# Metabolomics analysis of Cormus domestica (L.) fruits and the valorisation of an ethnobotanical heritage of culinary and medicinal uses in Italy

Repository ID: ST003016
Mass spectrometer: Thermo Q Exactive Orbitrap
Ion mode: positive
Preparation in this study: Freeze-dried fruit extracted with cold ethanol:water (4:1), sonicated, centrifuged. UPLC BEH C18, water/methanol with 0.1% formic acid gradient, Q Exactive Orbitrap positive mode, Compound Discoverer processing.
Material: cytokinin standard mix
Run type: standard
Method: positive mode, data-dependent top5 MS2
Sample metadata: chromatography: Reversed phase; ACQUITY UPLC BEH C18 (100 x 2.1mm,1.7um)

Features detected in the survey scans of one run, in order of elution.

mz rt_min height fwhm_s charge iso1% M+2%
131.0013 11.76 4.0e5 43 - - -
171.0736 11.76 3.8e5 54 - - -
337.2709 11.76 3.5e5 14 - - -
440.8688 11.76 3.0e5 6 - - -
162.9497 11.76 3.0e5 7 - - -
271.1513 11.76 2.8e5 15 - - -
476.9062 11.76 2.7e5 21 - - -
207.0014 11.76 2.6e5 7 - - -
631.5739 11.77 1.3e6 3 - - -
659.5209 11.77 8.2e5 6 - - -
691.5476 11.77 5.2e5 5 - - -
315.1775 11.77 3.6e5 25 - - -
283.1512 11.77 3.1e5 32 - - -
162.9914 11.79 1.1e6 6 - - -
120.0194 11.79 2.9e5 11 - - -
113.1071 11.80 3.9e5 70 - - -
167.0675 11.80 3.8e5 45 - - -
187.1326 11.80 2.9e5 9 - - -
442.8454 11.80 2.9e5 8 - - -
194.9796 11.80 2.8e5 26 - - -
284.2943 11.81 3.4e5 9 - - -
379.2450 11.81 3.0e5 12 - - -
304.9332 11.81 3.0e5 13 - - -
452.8580 11.81 2.9e5 12 - - -
116.0705 11.81 2.8e5 8 - - -
152.0082 11.81 2.5e5 7 - - -
133.0395 11.83 4.2e5 10 - - -
146.0810 11.83 3.2e5 21 - - -
517.3699 11.83 3.0e5 11 - - -
104.1068 11.83 3.0e5 18 - - -
125.1071 11.83 2.9e5 6 - - -
311.1824 11.83 2.9e5 13 - - -
117.1466 11.83 2.8e5 13 - - -
123.0500 11.83 2.6e5 6 - - -
142.0836 11.84 3.3e5 45 - - -
575.4119 11.84 2.8e5 4 - - -
137.0571 11.84 2.3e5 5 - - -
657.5055 11.85 1.2e6 5 1 49 -
237.0737 11.85 2.8e5 17 - - -
120.0195 11.86 3.1e5 4 - - -
206.9870 11.86 2.6e5 8 - - -
237.1093 11.88 1.1e6 128 - - -
155.1539 11.88 3.5e5 49 - - -
384.8709 11.88 3.2e5 9 - - -
314.9307 11.88 3.1e5 5 - - -
257.1355 11.88 2.9e5 10 - - -
162.9914 11.89 1.1e6 9 - - -
240.9024 11.89 3.0e5 21 - - -
130.0554 11.89 2.9e5 7 - - -
153.0700 11.89 2.8e5 6 - - -
289.1770 11.89 2.7e5 6 - - -
267.1199 11.90 3.9e5 55 - - -
262.9158 11.90 3.0e5 12 - - -
149.0063 11.92 8.8e5 39 - - -
191.0312 11.92 5.0e5 53 - - -
187.0936 11.92 3.4e5 29 - - -
501.3750 11.92 2.6e5 8 - - -
367.2452 11.93 3.3e5 10 - - -
317.1144 11.94 4.7e5 52 - - -
388.3417 11.94 4.7e5 8 - - -
452.8584 11.94 3.1e5 5 - - -
227.9692 11.94 2.9e5 10 - - -
265.1408 11.94 2.6e5 5 - - -
158.0962 11.96 4.0e5 81 - - -
351.2500 11.96 3.7e5 21 - - -
241.1042 11.96 3.5e5 52 - - -
334.9144 11.96 2.9e5 5 - - -
125.1071 11.96 2.7e5 6 - - -
481.2531 11.96 2.6e5 6 - - -
83.0102 11.97 4.5e5 31 - - -
159.0156 11.97 4.2e5 38 - - -
440.8687 11.97 3.5e5 7 - - -
225.1455 11.97 3.4e5 40 - - -
159.9669 11.97 3.3e5 17 - - -
307.2241 11.97 3.0e5 11 - - -
175.0323 11.97 2.9e5 11 - - -
152.0081 11.97 2.8e5 6 - - -
939.6879 12.00 9.0e5 3 - - -
135.9924 12.00 3.3e5 24 - - -
959.6562 12.01 1.3e6 3 1 61 -
338.1666 12.01 4.1e5 10 - - -
180.9090 12.01 3.2e5 8 - - -
91.0388 12.01 2.9e5 9 - - -
100.9582 12.01 2.8e5 16 - - -
475.4136 12.02 1.3e6 3 - - -
476.9061 12.05 2.7e5 10 - - -
252.9604 12.06 3.0e5 9 - - -
123.0915 12.06 2.9e5 11 - - -
841.7244 12.08 3.8e5 12 - - -
109.1010 12.08 3.0e5 8 - - -
158.0866 12.08 2.6e5 4 - - -
302.2452 12.09 4.0e5 14 - - -
167.0665 12.09 3.0e5 5 - - -
225.1455 12.09 2.9e5 8 - - -
149.0228 12.10 1.3e6 4 - - -
283.2630 12.10 3.8e5 5 - - -
90.0912 12.10 3.6e5 83 - - -
501.3753 12.10 2.9e5 5 - - -
659.5213 12.11 7.5e5 3 - - -
196.0136 12.11 3.3e5 25 - - -
376.8552 12.11 2.7e5 8 - - -
141.9582 12.13 8.4e5 3 - - -
351.2499 12.13 4.6e5 34 - - -
440.8688 12.13 2.9e5 6 - - -
379.2448 12.13 2.9e5 8 - - -
162.9914 12.14 1.1e6 19 - - -
408.9186 12.14 5.3e5 118 - - -
187.0937 12.14 3.3e5 3 - - -
207.0014 12.14 3.1e5 8 - - -
179.1036 12.14 2.9e5 6 - - -
369.2971 12.15 3.9e5 28 - - -
74.0972 12.15 3.6e5 29 - - -
381.2970 12.15 3.1e5 11 - - -
227.0886 12.15 2.8e5 7 - - -
149.0070 12.17 1.1e6 38 - - -
152.0082 12.17 3.2e5 6 - - -
413.3013 12.17 2.8e5 9 - - -
249.1092 12.17 2.7e5 10 - - -
764.8332 12.18 6.1e5 86 - - -
104.0704 12.18 4.0e5 9 - - -
333.0484 12.18 2.8e5 9 - - -
87.0830 12.19 4.2e5 20 - - -
437.3452 12.19 3.1e5 14 - - -
259.0937 12.21 4.9e5 118 - - -
159.9669 12.21 3.5e5 13 - - -
284.9097 12.21 3.0e5 6 - - -
141.9583 12.22 9.0e5 12 - - -
153.0701 12.22 3.1e5 7 - - -
315.1775 12.22 3.0e5 8 - - -
272.9440 12.23 1.2e6 117 - - -
116.9814 12.23 7.2e5 13 - - -
141.0908 12.23 3.9e5 20 - - -
363.9291 12.23 2.9e5 14 - - -
94.0650 12.23 2.8e5 8 - - -
431.9166 12.25 2.7e5 8 - - -
393.2091 12.25 2.5e5 6 - - -
361.2344 12.26 4.6e5 21 - - -
155.1539 12.26 4.2e5 63 - - -
287.1324 12.26 3.5e5 10 - - -
338.1663 12.26 3.3e5 17 - - -
91.0388 12.26 2.9e5 9 - - -
80.9477 12.27 1.1e6 160 - - -
123.0915 12.27 3.2e5 13 - - -
702.8627 12.28 8.0e5 92 - - -
349.1829 12.28 5.3e5 97 - - -
228.9554 12.28 4.6e5 78 - - -
241.1042 12.28 3.4e5 16 - - -
149.9717 12.28 3.2e5 75 - - -
379.2451 12.28 3.1e5 6 - - -
566.8880 12.30 1.5e6 108 - - -
241.1406 12.30 1.2e6 127 - - -
162.9913 12.30 1.1e6 7 - - -
167.0676 12.30 4.8e5 51 - - -
420.8845 12.30 4.2e5 67 - - -
283.2630 12.30 3.2e5 6 - - -
262.9922 12.30 3.1e5 8 - - -
173.0358 12.30 2.9e5 5 - - -
249.1570 12.31 7.2e5 62 - - -
171.0624 12.31 5.0e5 116 - - -
100.0755 12.31 3.3e5 21 - - -
164.9464 12.31 3.2e5 15 - - -
269.1720 12.32 3.5e5 24 - - -
372.8814 12.32 3.2e5 17 - - -
204.9689 12.32 3.0e5 19 - - -
146.0810 12.34 3.7e5 34 - - -
285.1305 12.34 2.7e5 6 - - -
149.0228 12.35 1.5e6 4 - - -
349.2344 12.35 3.7e5 55 - - -
252.9603 12.35 3.0e5 6 - - -
340.9315 12.36 6.0e5 116 - - -
770.8499 12.36 5.7e5 98 - - -
111.0204 12.36 5.1e5 119 - - -
235.9096 12.36 4.8e5 108 - - -
295.1514 12.36 4.3e5 109 - - -
243.2871 12.36 3.3e5 33 - - -
109.1010 12.36 3.1e5 20 - - -
634.8753 12.38 1.1e6 101 - - -
639.4950 12.38 4.5e5 5 - - -
94.0650 12.38 3.2e5 7 - - -
257.1356 12.38 3.2e5 13 - - -
584.8371 12.38 3.1e5 11 - - -
72.0806 12.38 3.0e5 6 - - -
239.0886 12.39 4.5e5 116 - - -
118.0860 12.39 4.0e5 58 - - -
158.0865 12.39 3.9e5 43 - - -
176.9223 12.40 6.6e5 116 - - -
251.1250 12.40 6.2e5 116 - - -
116.9900 12.40 5.9e5 5 - - -
305.2448 12.40 4.8e5 54 - - -
476.9062 12.40 3.4e5 16 - - -
157.0018 12.40 3.1e5 9 - - -
240.9024 12.40 2.8e5 10 - - -
128.1431 12.41 7.8e5 123 - - -
210.9054 12.41 3.4e5 22 - - -
133.0302 12.43 4.9e5 41 - - -
113.1071 12.43 4.1e5 42 - - -
241.1042 12.43 3.9e5 14 - - -
431.9167 12.43 3.4e5 6 - - -
337.1981 12.43 3.0e5 13 - - -
337.2708 12.43 2.9e5 16 - - -
215.1250 12.44 8.1e5 113 - - -
302.2450 12.44 5.2e5 15 - - -
127.0726 12.44 3.9e5 25 - - -
225.1456 12.44 3.6e5 23 - - -
173.0361 12.44 2.9e5 9 - - -
178.9839 12.44 2.8e5 6 - - -
133.0396 12.45 5.3e5 14 - - -
206.9872 12.45 4.2e5 13 - - -
144.1380 12.45 3.6e5 16 - - -
173.0352 12.45 2.9e5 9 - - -
172.1021 12.45 2.7e5 12 - - -
297.1670 12.47 3.8e5 149 - - -
90.0912 12.47 3.5e5 5 - - -
341.1567 12.48 8.9e5 128 - - -
267.0323 12.48 6.0e5 142 - - -
193.0830 12.48 5.0e5 138 - - -
164.9464 12.48 3.7e5 9 - - -
187.0937 12.48 3.7e5 46 - - -
216.9223 12.49 1.6e6 108 - - -
161.0562 12.49 5.2e5 65 - - -
83.0102 12.49 4.1e5 34 - - -
125.1072 12.49 3.1e5 14 - - -
303.8970 12.51 5.3e5 80 - - -
281.1356 12.51 4.2e5 14 - - -
829.7242 12.51 4.1e5 25 - - -
334.9145 12.51 3.1e5 16 - - -
149.0182 12.52 7.6e5 23 - - -
276.2294 12.52 4.9e5 96 - - -
381.2607 12.52 3.7e5 20 - - -
369.2971 12.52 3.6e5 7 - - -
101.0595 12.52 3.3e5 19 - - -
867.7402 12.52 3.2e5 16 - - -
204.9567 12.53 1.5e6 118 - - -
217.0468 12.53 3.9e5 114 - - -
100.9582 12.53 3.6e5 12 - - -
376.8552 12.53 3.2e5 13 - - -
72.0806 12.53 3.2e5 5 - - -
123.0915 12.53 3.2e5 5 - - -
101.0030 12.53 3.1e5 5 - - -
285.1669 12.55 4.8e5 117 - - -
120.0558 12.55 3.7e5 18 - - -
193.1308 12.55 3.4e5 37 - - -
135.9997 12.55 3.2e5 11 - - -
116.9818 12.56 8.1e5 20 - - -
838.8369 12.56 4.3e5 102 - - -
149.9717 12.56 3.6e5 9 - - -
250.9920 12.56 3.0e5 11 - - -
560.8710 12.57 1.5e6 83 - - -
103.1309 12.57 1.4e6 139 - - -
199.0936 12.57 7.4e5 104 - - -
201.0729 12.57 4.5e5 116 - - -
338.1662 12.57 3.2e5 16 - - -
353.1450 12.58 9.0e5 140 - - -
331.2162 12.58 4.3e5 98 - - -
202.1798 12.58 4.1e5 113 - - -
287.1323 12.58 3.1e5 13 - - -
157.0019 12.58 2.9e5 5 - - -
174.1849 12.60 7.6e5 93 - - -
197.1143 12.60 6.8e5 96 - - -
185.0780 12.60 5.8e5 102 - - -
277.2135 12.60 4.4e5 20 - - -
211.1299 12.60 4.0e5 60 - - -
283.1512 12.60 3.8e5 45 - - -
229.1406 12.61 8.2e5 128 - - -
169.0466 12.61 6.6e5 94 - - -
195.0986 12.61 6.2e5 117 - - -
227.0885 12.61 3.3e5 6 - - -
307.9771 12.61 2.8e5 16 - - -
155.1038 12.62 6.1e5 89 - - -
107.0490 12.64 1.4e6 2 - - -
108.0806 12.64 8.5e5 133 - - -
269.1356 12.64 5.0e5 115 - - -
155.0675 12.64 4.6e5 48 - - -
158.0962 12.64 4.0e5 28 - - -
255.1489 12.65 4.0e5 50 - - -
297.2399 12.65 3.9e5 9 - - -
641.5106 12.66 8.5e5 5 - - -
149.0181 12.66 7.7e5 7 - - -
361.2343 12.66 4.1e5 32 - - -
172.0941 12.66 4.0e5 41 - - -
74.0972 12.66 3.6e5 7 - - -
202.9457 12.68 6.9e5 82 - - -
128.0680 12.68 3.6e5 54 - - -
281.1357 12.68 3.6e5 5 - - -
90.0912 12.68 3.5e5 23 - - -
75.0996 12.69 1.3e6 124 - - -
100.1119 12.69 5.3e5 143 - - -
548.4020 12.69 4.3e5 13 - - -
162.9914 12.70 1.3e6 24 - - -
696.8458 12.70 7.7e5 71 - - -
198.1274 12.70 4.4e5 127 - - -
107.9666 12.70 4.0e5 16 - - -
494.5653 12.70 3.8e5 27 - - -
243.2871 12.70 3.3e5 10 - - -
585.3538 12.70 3.0e5 8 - - -
253.1406 12.71 1.5e6 128 - - -
628.8582 12.71 9.8e5 91 - - -
279.0930 12.71 8.0e5 126 - - -
170.9573 12.71 6.4e5 100 - - -
245.0781 12.71 6.4e5 121 - - -
153.0519 12.71 4.9e5 135 - - -
82.9447 12.71 4.7e5 101 - - -
369.2971 12.71 3.2e5 19 - - -
299.1462 12.71 3.1e5 4 - - -
261.1306 12.73 1.1e6 146 - - -
211.0937 12.73 1.0e6 128 - - -
327.1774 12.73 8.9e5 128 - - -
238.9069 12.73 8.5e5 117 - - -
384.8710 12.73 4.2e5 59 - - -
206.9871 12.73 3.2e5 5 - - -
265.1408 12.73 3.0e5 4 - - -
269.1720 12.73 2.8e5 8 - - -
151.0813 12.74 1.2e6 78 - - -
197.0781 12.74 1.1e6 127 - - -
180.1355 12.74 8.2e5 127 - - -
387.0564 12.74 7.8e5 111 - - -
209.0781 12.74 6.3e5 121 - - -
218.9194 12.74 6.0e5 80 - - -
302.2451 12.74 4.3e5 9 - - -
123.0551 12.74 4.0e5 5 - - -
128.0190 12.74 3.8e5 19 - - -
241.1044 12.74 3.5e5 8 - - -
123.0915 12.74 2.8e5 8 - - -
393.2091 12.74 2.7e5 7 - - -
149.0061 12.75 1.0e6 63 - - -
141.9584 12.75 9.8e5 25 - - -
152.0457 12.75 7.8e5 63 - - -
193.0553 12.75 6.6e5 74 - - -
136.1119 12.75 5.8e5 119 - - -
165.0881 12.75 4.9e5 109 - - -
360.3620 12.75 4.1e5 18 - - -
832.8202 12.75 3.9e5 60 - - -
315.8866 12.75 3.2e5 12 - - -
413.3225 12.75 3.1e5 7 - - -
116.9816 12.77 8.3e5 18 - - -
133.0291 12.77 7.5e5 73 - - -
187.0575 12.77 4.8e5 116 - - -
165.9877 12.78 3.8e5 9 - - -
120.1017 12.79 9.5e5 125 - - -
72.0806 12.79 4.3e5 8 - - -
351.2501 12.79 3.5e5 12 - - -
855.7395 12.79 3.4e5 14 - - -
159.0156 12.79 3.2e5 8 - - -
86.0962 12.81 1.0e6 125 - - -
278.8928 12.81 5.4e5 78 - - -
352.8970 12.81 5.3e5 90 - - -
171.0737 12.81 4.5e5 58 - - -
265.1793 12.81 4.3e5 114 - - -
169.9802 12.81 3.4e5 11 - - -
160.0452 12.83 1.6e6 25 - - -
584.8373 12.83 3.9e5 26 - - -
104.1068 12.83 3.5e5 11 - - -
305.2449 12.83 3.5e5 11 - - -
148.9740 12.83 3.3e5 5 - - -
197.1282 12.83 3.2e5 13 - - -
149.0229 12.84 1.6e6 10 - - -
89.1152 12.84 8.3e5 118 - - -
236.9065 12.84 6.4e5 119 - - -
267.1199 12.84 4.2e5 57 - - -
117.1466 12.84 3.1e5 11 - - -
141.9583 12.86 1.4e6 6 - - -
141.0883 12.86 1.3e6 97 - - -
200.1335 12.86 1.1e6 71 - - -
139.0727 12.86 1.0e6 50 - - -
183.0625 12.86 7.8e5 121 - - -
253.1043 12.86 5.4e5 115 - - -
331.2162 12.86 4.7e5 13 - - -
173.0208 12.86 4.1e5 41 - - -
141.0908 12.86 3.3e5 10 - - -
297.1959 12.87 1.4e6 128 1 31 -
162.9914 12.87 1.3e6 9 - - -
169.0830 12.87 5.7e5 59 - - -
120.0195 12.87 5.0e5 62 - - -
225.1456 12.87 4.3e5 19 - - -
622.8413 12.87 4.2e5 51 - - -
149.0181 12.88 8.2e5 5 - - -
301.0749 12.88 7.9e5 108 - - -
203.0523 12.88 6.8e5 125 - - -
242.9251 12.88 6.5e5 94 - - -
554.8541 12.88 5.6e5 33 - - -
221.9376 12.88 4.7e5 93 - - -
142.0836 12.88 4.2e5 53 - - -
571.3866 12.88 3.7e5 14 - - -
125.1071 12.88 3.5e5 13 - - -
101.0595 12.88 3.3e5 5 - - -
381.2969 12.88 3.3e5 5 - - -
448.8624 12.90 1.2e6 61 - - -
450.8593 12.90 6.9e5 61 - - -
136.9693 12.90 4.7e5 68 - - -
161.0595 12.90 4.2e5 18 - - -
193.1308 12.90 3.6e5 16 - - -
372.8813 12.90 3.5e5 15 - - -
134.9803 12.90 3.4e5 8 - - -
332.0032 12.91 4.7e5 91 - - -
516.8495 12.91 4.5e5 80 - - -
297.2398 12.91 3.5e5 9 - - -
241.1043 12.91 3.5e5 8 - - -
302.2452 12.91 3.3e5 8 - - -
181.0830 12.92 1.1e6 129 - - -
380.8752 12.92 1.1e6 70 - - -
